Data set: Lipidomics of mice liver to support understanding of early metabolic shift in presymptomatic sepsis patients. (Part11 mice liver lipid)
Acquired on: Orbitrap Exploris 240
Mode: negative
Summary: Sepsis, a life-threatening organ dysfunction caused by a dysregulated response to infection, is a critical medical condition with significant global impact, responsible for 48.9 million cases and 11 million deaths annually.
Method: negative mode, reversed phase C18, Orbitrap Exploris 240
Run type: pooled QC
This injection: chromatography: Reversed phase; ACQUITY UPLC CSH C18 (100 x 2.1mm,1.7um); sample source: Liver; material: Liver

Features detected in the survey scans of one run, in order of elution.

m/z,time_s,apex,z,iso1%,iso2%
539.190,122,4.1e5,1,29,-
525.178,122,1.8e5,-,-,-
465.094,122,1.3e5,-,-,-
954.261,122,1.1e5,-,-,-
717.107,122,9.5e4,-,-,-
609.138,122,9.2e4,-,-,-
469.138,122,7.7e4,-,-,-
456.160,122,3.9e5,1,32,-
283.243,122,3.3e5,-,-,-
457.190,122,3.3e5,1,23,-
427.158,122,2.9e5,-,-,-
488.074,122,2.8e5,1,29,96
587.149,122,2.6e5,-,-,-
461.212,122,2.5e5,1,29,-
446.132,122,2.0e5,1,47,-
889.369,122,2.0e5,-,-,-
655.136,122,1.7e5,1,45,-
428.164,122,1.6e5,-,-,-
463.096,122,1.4e5,-,-,-
723.123,122,1.3e5,-,-,-
498.103,122,1.3e5,-,-,-
461.100,122,1.1e5,-,-,-
891.371,122,9.1e4,-,-,-
475.163,122,7.3e4,-,-,-
417.244,123,2.5e5,-,-,-
464.163,123,2.0e5,-,-,-
495.220,123,1.1e5,-,-,-
472.155,123,8.9e4,-,-,-
474.192,123,8.5e4,-,-,-
477.141,123,8.1e4,-,-,-
466.160,123,7.7e4,-,-,-
490.111,124,1.5e5,-,-,-
506.325,125,8.1e4,1,28,-
232.764,126,8.6e4,-,-,-
207.837,126,1.3e5,-,-,-
577.084,127,9.8e4,1,47,24
215.868,127,8.4e4,-,-,-
494.105,128,2.2e5,-,-,-
517.240,128,2.0e5,1,27,-
489.246,128,1.9e5,-,-,-
477.141,128,1.3e5,-,-,-
515.114,128,9.1e4,-,-,-
513.117,128,8.8e4,-,-,-
595.101,129,1.0e5,-,-,-
700.804,129,9.6e4,-,-,-
325.184,129,4.2e5,1,17,-
464.163,129,3.6e5,1,27,-
310.870,129,1.8e5,-,-,-
429.266,129,1.7e5,1,25,-
371.066,129,1.4e5,1,40,-
291.200,129,1.3e5,-,-,-
378.857,129,1.2e5,-,-,-
320.886,129,1.1e5,-,-,-
412.192,129,1.1e5,1,30,-
316.887,129,9.3e4,-,-,-
280.941,129,8.1e4,-,-,-
311.169,130,4.5e5,1,19,-
421.226,130,4.3e5,1,23,-
513.226,130,3.0e5,1,28,-
429.195,130,2.9e5,1,28,-
803.396,130,2.4e5,1,63,67
339.199,130,2.3e5,1,26,-
474.192,130,2.2e5,1,24,-
297.153,130,2.0e5,1,18,-
683.505,130,2.0e5,1,50,-
801.400,130,1.8e5,1,78,-
731.507,130,1.7e5,1,51,-
277.184,130,1.7e5,-,-,-
575.196,130,1.6e5,1,27,-
604.150,130,1.5e5,-,-,-
203.087,130,1.5e5,-,-,-
643.184,130,1.2e5,-,-,-
584.283,130,1.1e5,-,-,-
265.148,130,1.1e5,-,-,-
752.510,130,1.1e5,-,-,-
542.179,130,1.0e5,-,-,-
305.215,130,1.0e5,-,-,-
672.137,130,9.9e4,-,-,-
586.820,130,9.7e4,-,-,-
446.845,130,9.7e4,-,-,-
508.816,130,9.6e4,-,-,-
735.519,130,9.0e4,-,-,-
459.291,130,8.8e4,-,-,-
576.804,130,8.7e4,-,-,-
319.889,130,7.5e4,-,-,-
223.028,131,2.4e5,-,-,-
343.995,131,9.9e4,-,-,-
486.193,131,9.6e4,-,-,-
226.966,131,8.6e4,-,-,-
466.160,131,1.2e5,1,29,-
452.139,131,9.5e4,-,-,-
458.128,132,1.3e5,-,-,-
703.473,132,1.3e5,1,61,-
305.917,132,8.1e4,-,-,-
521.082,133,2.8e5,1,49,32
433.190,133,2.2e5,1,26,-
563.149,133,1.6e5,1,28,-
439.097,133,1.5e5,1,29,68
437.100,133,1.1e5,1,22,-
699.122,133,1.0e5,1,36,-
761.094,133,7.9e4,-,-,-
465.207,133,4.4e5,1,25,-
515.190,133,4.0e5,1,37,8
432.161,133,3.7e5,1,36,-
403.158,133,2.8e5,-,-,-
464.074,133,2.4e5,1,21,88
557.059,133,2.1e5,1,45,63
437.212,133,2.0e5,1,22,-
507.121,133,1.8e5,1,33,-
422.132,133,1.7e5,1,27,-
635.076,133,1.7e5,1,51,-
474.103,133,1.5e5,1,30,67
404.165,133,1.5e5,-,-,-
631.136,133,1.4e5,1,29,-
299.026,133,1.1e5,-,-,-
557.236,133,1.0e5,-,-,-
524.084,133,8.7e4,-,-,-
501.178,133,8.6e4,-,-,-
751.476,133,8.3e4,1,45,-
484.132,133,7.5e4,-,-,-
468.068,133,7.3e4,-,-,-
448.155,134,7.8e4,-,-,-
637.050,135,1.6e5,1,53,42
671.100,135,1.9e5,1,67,54
785.092,135,7.2e4,-,-,-
787.065,136,1.3e5,-,-,-
788.067,136,1.1e5,1,75,34
215.868,136,1.0e5,-,-,-
653.080,137,1.1e5,1,57,-
554.382,137,7.9e4,1,32,-
582.377,139,8.8e4,-,-,-
645.073,140,2.8e5,1,51,-
590.063,140,1.7e5,-,-,-
593.097,140,1.6e5,1,57,-
232.764,140,1.4e5,-,-,-
308.936,140,1.2e5,-,-,-
594.272,140,1.1e5,-,-,-
591.137,141,3.2e5,1,45,-
533.118,141,2.5e5,1,53,50
608.987,141,2.5e5,-,-,-
203.074,141,2.1e5,-,-,-
544.038,141,2.1e5,-,-,-
645.992,141,2.0e5,-,-,-
619.016,141,1.6e5,-,-,-
594.014,141,1.4e5,-,-,-
583.986,141,1.4e5,-,-,-
978.151,141,1.3e5,-,-,-
234.761,141,1.0e5,-,-,-
296.882,141,9.5e4,-,-,-
300.902,141,8.3e4,-,-,-
606.038,141,4.9e5,1,43,27
203.087,141,4.7e5,-,-,-
501.087,141,4.5e5,1,31,-
924.239,141,4.2e5,1,74,-
201.071,141,1.7e5,-,-,-
417.071,141,1.4e5,-,-,-
621.092,141,1.4e5,-,-,-
551.011,141,1.3e5,-,-,-
227.493,141,1.1e5,-,-,-
647.989,141,1.0e5,-,-,-
524.112,142,4.7e5,1,43,28
923.239,142,3.8e5,-,-,-
389.076,142,2.1e5,1,25,-
294.885,142,1.9e5,-,-,-
321.904,142,1.6e5,-,-,-
204.957,142,1.2e5,-,-,-
539.149,142,1.1e5,-,-,-
456.862,142,9.3e4,-,-,-
524.849,142,7.9e4,-,-,-
669.111,142,7.5e4,-,-,-
328.881,142,7.5e4,-,-,-
460.875,142,7.4e4,-,-,-
379.158,143,5.0e5,-,-,-
408.161,143,4.7e5,1,36,-
372.901,143,3.9e5,-,-,-
398.132,143,3.1e5,1,28,38
441.207,143,2.7e5,-,-,-
380.165,143,2.2e5,-,-,-
450.103,143,1.6e5,-,-,-
444.068,143,1.4e5,-,-,-
421.138,143,1.3e5,-,-,-
413.212,143,1.2e5,-,-,-
491.189,143,3.7e5,1,37,-
279.233,143,1.5e5,-,-,-
607.135,143,1.2e5,-,-,-
673.100,143,9.5e4,-,-,-
737.094,143,9.4e4,-,-,-
452.100,143,9.2e4,-,-,-
675.123,143,8.8e4,-,-,-
671.100,144,2.3e5,-,-,-
717.105,144,1.1e5,1,68,48
785.092,144,8.2e4,1,76,-
595.096,145,1.5e5,1,47,36
651.104,145,4.5e5,1,47,32
787.066,145,9.6e4,1,71,47
631.986,145,9.3e4,1,43,98
642.015,145,8.4e4,-,-,-
670.028,145,7.4e4,1,68,65
419.180,152,1.0e5,-,-,-
204.974,153,1.5e5,-,-,-
607.059,156,1.4e5,1,42,32
205.840,158,1.8e5,-,-,-
254.957,158,1.3e5,-,-,-
207.837,162,1.8e5,-,-,-
200.859,162,9.4e4,-,-,-
341.049,167,3.5e5,-,-,-
419.180,167,1.1e5,1,31,-
651.103,168,1.7e5,1,44,38
228.960,168,1.7e5,-,-,-
215.868,168,1.2e5,-,-,-
261.892,168,7.7e4,-,-,-
219.845,169,4.1e5,-,-,-
221.842,169,2.7e5,-,-,-
257.819,169,1.1e5,-,-,-
217.866,169,9.6e4,-,-,-
502.138,169,8.9e4,1,31,62
476.132,169,8.8e4,-,-,-
596.393,169,7.3e4,1,37,-
440.155,169,9.9e4,-,-,-
478.129,169,8.5e4,-,-,-
252.997,170,1.0e5,-,-,-
255.822,171,1.2e5,-,-,-
201.071,174,2.6e5,-,-,-
489.829,174,8.5e4,-,-,-
1273.227,175,4.7e5,1,98,59
769.128,175,4.0e5,1,67,49
769.995,175,3.8e5,1,59,109
757.025,175,3.7e5,1,72,105
773.990,175,3.5e5,1,37,-
794.031,175,3.3e5,1,73,84
203.074,175,3.2e5,-,-,-
738.101,175,3.1e5,1,67,45
768.131,175,2.0e5,-,-,-
732.022,175,1.6e5,-,-,-
804.058,175,1.4e5,-,-,-
881.083,175,1.2e5,-,-,-
446.846,175,1.1e5,-,-,-
700.804,175,9.8e4,-,-,-
717.091,175,9.5e4,-,-,-
780.029,175,8.8e4,-,-,-
227.496,175,7.9e4,-,-,-
767.152,175,7.6e4,-,-,-
223.028,175,4.8e5,-,-,-
387.097,175,4.5e5,1,31,26
793.109,175,4.2e5,1,60,52
697.127,175,3.9e5,1,72,87
1272.224,175,3.4e5,-,-,-
1308.203,175,3.3e5,1,128,-
681.156,175,1.7e5,-,-,-
767.052,175,1.7e5,-,-,-
240.059,175,1.3e5,-,-,-
715.094,175,1.1e5,-,-,-
654.808,175,9.0e4,-,-,-
255.770,175,7.3e4,-,-,-
297.047,176,4.8e5,-,-,-
741.135,176,2.2e5,1,69,66
682.156,176,1.7e5,-,-,-
805.058,176,1.3e5,-,-,-
739.174,176,1.2e5,-,-,-
742.051,176,1.1e5,-,-,-
706.821,176,1.1e5,-,-,-
227.492,176,9.2e4,-,-,-
241.057,176,9.1e4,-,-,-
740.137,176,9.1e4,-,-,-
289.938,176,7.6e4,-,-,-
741.096,176,7.5e4,-,-,-
576.802,177,9.7e4,-,-,-
761.021,177,8.8e4,-,-,-
733.023,177,8.1e4,-,-,-
430.860,177,1.0e5,-,-,-
991.419,179,9.8e4,1,68,-
505.172,180,1.1e5,1,34,39
384.161,181,4.4e5,1,23,-
492.195,181,4.3e5,1,30,29
445.275,181,2.4e5,1,22,-
518.143,181,2.2e5,1,27,83
502.223,181,2.1e5,1,35,-
420.068,181,1.2e5,-,-,-
523.252,181,8.7e4,-,-,-
486.160,181,8.7e4,-,-,-
393.278,181,8.3e4,-,-,-
595.101,181,2.8e5,1,57,35
476.086,181,9.9e4,-,-,-
517.277,181,8.6e4,-,-,-
428.100,181,8.2e4,-,-,-
355.158,182,4.5e5,1,38,7
467.190,182,3.3e5,1,22,-
374.132,182,2.9e5,1,24,35
417.207,182,1.6e5,1,19,-
594.396,182,1.1e5,1,44,-
255.233,182,8.7e4,-,-,-
389.212,182,7.6e4,-,-,-
703.476,182,7.4e4,1,42,-
416.074,183,3.8e5,1,16,92
426.103,183,1.2e5,-,-,-
397.138,183,1.1e5,1,28,-
207.837,185,1.4e5,-,-,-
205.840,185,1.5e5,-,-,-
255.822,185,9.3e4,-,-,-
257.819,185,9.0e4,-,-,-
215.868,185,8.6e4,-,-,-
299.002,186,3.5e5,1,7,-
271.007,186,8.8e4,-,-,-
502.137,186,7.7e4,1,31,62
520.139,187,4.8e5,1,26,37
545.272,187,1.6e5,-,-,-
517.277,187,1.4e5,-,-,-
543.145,187,7.3e4,-,-,-
492.195,187,3.7e5,-,-,-
223.028,187,2.2e5,-,-,-
485.166,187,2.1e5,-,-,-
239.060,187,2.0e5,-,-,-
595.101,187,1.6e5,-,-,-
486.159,187,1.2e5,-,-,-
655.159,187,1.1e5,1,66,-
596.101,187,1.0e5,1,50,-
480.170,187,8.8e4,-,-,-
314.079,187,7.8e4,-,-,-
440.889,188,4.3e5,1,12,-
523.252,188,4.1e5,1,32,9
745.120,188,1.2e5,1,49,45
297.047,188,9.3e4,-,-,-
204.957,188,7.4e4,-,-,-
808.573,189,4.4e5,1,47,13
339.200,189,3.2e5,1,24,-
297.153,189,3.0e5,1,24,-
277.184,189,2.7e5,1,16,-
502.223,189,2.7e5,1,23,-
248.900,189,2.6e5,-,-,-
291.200,189,2.5e5,-,-,-
603.228,189,2.1e5,1,28,-
265.148,189,2.1e5,1,17,-
570.211,189,2.0e5,1,39,-
791.583,189,1.9e5,1,52,-
859.459,189,1.9e5,1,54,79
671.215,189,1.6e5,1,24,-
377.273,189,1.6e5,1,23,-
457.297,189,1.5e5,1,29,-
343.995,189,1.5e5,-,-,-
772.454,189,1.5e5,1,52,-
403.306,189,1.4e5,-,-,-
632.181,189,1.4e5,1,34,-
857.463,189,1.3e5,1,83,-
700.168,189,1.2e5,-,-,-
316.887,189,1.2e5,-,-,-
446.846,189,1.2e5,-,-,-
609.152,189,1.1e5,-,-,-
305.215,189,1.1e5,-,-,-
293.179,189,1.0e5,-,-,-
487.322,189,1.0e5,1,32,-
305.917,189,9.9e4,-,-,-
807.576,189,9.5e4,-,-,-
1005.499,189,9.1e4,1,63,-
781.555,189,8.9e4,-,-,-
415.115,189,8.9e4,-,-,-
353.200,189,8.7e4,-,-,-
519.186,189,8.5e4,-,-,-
789.444,189,7.8e4,-,-,-
762.425,189,7.3e4,-,-,-
541.257,189,4.3e5,1,27,-
739.567,189,2.0e5,1,58,-
281.249,189,1.7e5,-,-,-
309.174,189,1.3e5,-,-,-
677.139,189,1.2e5,-,-,-
322.887,189,1.2e5,-,-,-
759.539,189,1.1e5,-,-,-
491.359,189,1.0e5,1,40,-
384.875,189,9.0e4,-,-,-
417.112,189,7.5e4,-,-,-
859.569,189,7.3e4,1,40,-
203.074,189,7.2e4,-,-,-
581.140,190,4.1e5,1,46,37
671.098,190,1.4e5,-,-,-
672.099,190,1.1e5,-,-,-
443.223,190,9.9e4,-,-,-
673.098,190,7.6e4,-,-,-
410.176,190,1.4e5,-,-,-
493.205,190,1.4e5,-,-,-
235.926,190,1.2e5,-,-,-
373.045,190,1.2e5,-,-,-
494.190,190,9.7e4,1,28,-
518.142,191,5.0e5,1,28,97
641.107,191,4.4e5,1,52,42
522.136,191,1.7e5,1,27,-
505.172,191,1.1e5,-,-,-
494.245,192,1.8e5,-,-,-
541.148,192,8.8e4,-,-,-
252.997,192,1.2e5,-,-,-
757.075,192,9.0e4,-,-,-
665.137,194,3.9e5,1,45,29
271.007,194,8.6e4,-,-,-
521.083,194,4.5e5,1,50,36
681.096,194,3.8e5,1,49,42
647.109,194,2.7e5,1,52,51
582.141,194,2.1e5,-,-,-
611.133,194,1.4e5,1,59,-
700.021,194,1.1e5,-,-,-
674.129,194,8.7e4,-,-,-
701.022,194,8.4e4,-,-,-
702.018,194,7.5e4,1,54,-
